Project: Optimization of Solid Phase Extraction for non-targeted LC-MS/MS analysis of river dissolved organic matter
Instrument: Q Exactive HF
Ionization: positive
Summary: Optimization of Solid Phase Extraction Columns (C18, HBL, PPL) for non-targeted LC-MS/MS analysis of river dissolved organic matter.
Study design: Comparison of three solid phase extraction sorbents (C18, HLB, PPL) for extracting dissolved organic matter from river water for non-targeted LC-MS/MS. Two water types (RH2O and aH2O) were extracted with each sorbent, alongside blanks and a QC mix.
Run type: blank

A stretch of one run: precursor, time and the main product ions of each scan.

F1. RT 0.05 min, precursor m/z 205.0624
| # | Ion m/z | Intensity % |
| :--- | :--- | :--- |
| 1 | 55.019 | 66 |
| 2 | 105.010 | 2 |
| 3 | 111.021 | 8 |
| 4 | 121.041 | 1 |
| 5 | 133.041 | 3 |
| 6 | 149.036 | 6 |
| 7 | 159.057 | 7 |
| 8 | 187.052 | 58 |
| 9 | 205.062 | 100 |

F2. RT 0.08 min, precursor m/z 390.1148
| # | Ion m/z | Intensity % |
| :--- | :--- | :--- |
| 1 | 90.053 | 4 |
| 2 | 226.905 | 3 |
| 3 | 231.266 | 4 |
| 4 | 267.000 | 4 |
| 5 | 269.016 | 4 |
| 6 | 283.030 | 100 |
| 7 | 283.057 | 2 |
| 8 | 283.065 | 4 |
| 9 | 285.046 | 56 |
| 10 | 291.337 | 4 |
| 11 | 301.038 | 7 |

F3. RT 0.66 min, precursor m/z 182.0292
| # | Ion m/z | Intensity % |
| :--- | :--- | :--- |
| 1 | 80.946 | 7 |
| 2 | 98.956 | 2 |
| 3 | 116.966 | 14 |
| 4 | 130.982 | 19 |
| 5 | 131.953 | 2 |
| 6 | 144.961 | 2 |
| 7 | 144.997 | 13 |
| 8 | 154.982 | 3 |
| 9 | 156.997 | 7 |
| 10 | 159.013 | 100 |
| 11 | 175.008 | 5 |
| 12 | 182.029 | 2 |

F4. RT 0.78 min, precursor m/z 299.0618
| # | Ion m/z | Intensity % |
| :--- | :--- | :--- |
| 1 | 80.908 | 5 |
| 2 | 91.058 | 6 |
| 3 | 219.858 | 12 |
| 4 | 219.882 | 15 |
| 5 | 250.009 | 6 |
| 6 | 283.030 | 19 |
| 7 | 285.030 | 8 |
| 8 | 299.062 | 100 |

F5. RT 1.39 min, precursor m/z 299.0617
| # | Ion m/z | Intensity % |
| :--- | :--- | :--- |
| 1 | 87.067 | 4 |
| 2 | 88.985 | 4 |
| 3 | 219.874 | 15 |
| 4 | 281.051 | 6 |
| 5 | 283.029 | 20 |
| 6 | 285.024 | 5 |
| 7 | 299.062 | 100 |

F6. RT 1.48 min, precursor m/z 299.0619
| # | Ion m/z | Intensity % |
| :--- | :--- | :--- |
| 1 | 73.047 | 7 |
| 2 | 89.022 | 4 |
| 3 | 157.981 | 5 |
| 4 | 191.177 | 5 |
| 5 | 219.863 | 14 |
| 6 | 281.054 | 4 |
| 7 | 283.030 | 23 |
| 8 | 285.029 | 7 |
| 9 | 299.062 | 100 |

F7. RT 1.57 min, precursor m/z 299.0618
| # | Ion m/z | Intensity % |
| :--- | :--- | :--- |
| 1 | 51.924 | 5 |
| 2 | 122.042 | 5 |
| 3 | 219.881 | 16 |
| 4 | 281.050 | 7 |
| 5 | 283.030 | 23 |
| 6 | 285.028 | 6 |
| 7 | 299.061 | 100 |

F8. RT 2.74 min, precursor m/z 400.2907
| # | Ion m/z | Intensity % |
| :--- | :--- | :--- |
| 1 | 57.071 | 7 |
| 2 | 74.097 | 100 |
| 3 | 219.154 | 12 |
| 4 | 219.180 | 11 |
| 5 | 314.664 | 5 |

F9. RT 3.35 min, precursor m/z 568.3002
| # | Ion m/z | Intensity % |
| :--- | :--- | :--- |
| 1 | 57.071 | 7 |
| 2 | 74.097 | 100 |
| 3 | 111.140 | 6 |
| 4 | 147.862 | 6 |
| 5 | 217.753 | 13 |
| 6 | 277.223 | 6 |
| 7 | 303.334 | 12 |
| 8 | 550.504 | 8 |

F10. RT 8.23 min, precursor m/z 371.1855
| # | Ion m/z | Intensity % |
| :--- | :--- | :--- |
| 1 | 54.021 | 3 |
| 2 | 65.055 | 3 |
| 3 | 78.935 | 3 |
| 4 | 91.058 | 9 |
| 5 | 243.103 | 5 |
| 6 | 251.107 | 18 |
| 7 | 275.340 | 3 |
| 8 | 307.169 | 4 |
| 9 | 325.179 | 7 |
| 10 | 353.175 | 16 |
| 11 | 371.185 | 100 |

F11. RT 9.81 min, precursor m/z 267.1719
| # | Ion m/z | Intensity % |
| :--- | :--- | :--- |
| 1 | 57.071 | 4 |
| 2 | 95.086 | 4 |
| 3 | 98.985 | 100 |
| 4 | 116.995 | 2 |
| 5 | 131.086 | 2 |
| 6 | 155.085 | 3 |
| 7 | 169.101 | 27 |
| 8 | 171.116 | 2 |
| 9 | 173.133 | 3 |
| 10 | 183.117 | 6 |
| 11 | 185.133 | 3 |
| 12 | 197.133 | 8 |
| 13 | 211.148 | 35 |
| 14 | 225.164 | 16 |

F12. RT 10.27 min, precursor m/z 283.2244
| # | Ion m/z | Intensity % |
| :--- | :--- | :--- |
| 1 | 95.086 | 5 |
| 2 | 135.117 | 6 |
| 3 | 268.978 | 12 |
| 4 | 283.225 | 100 |
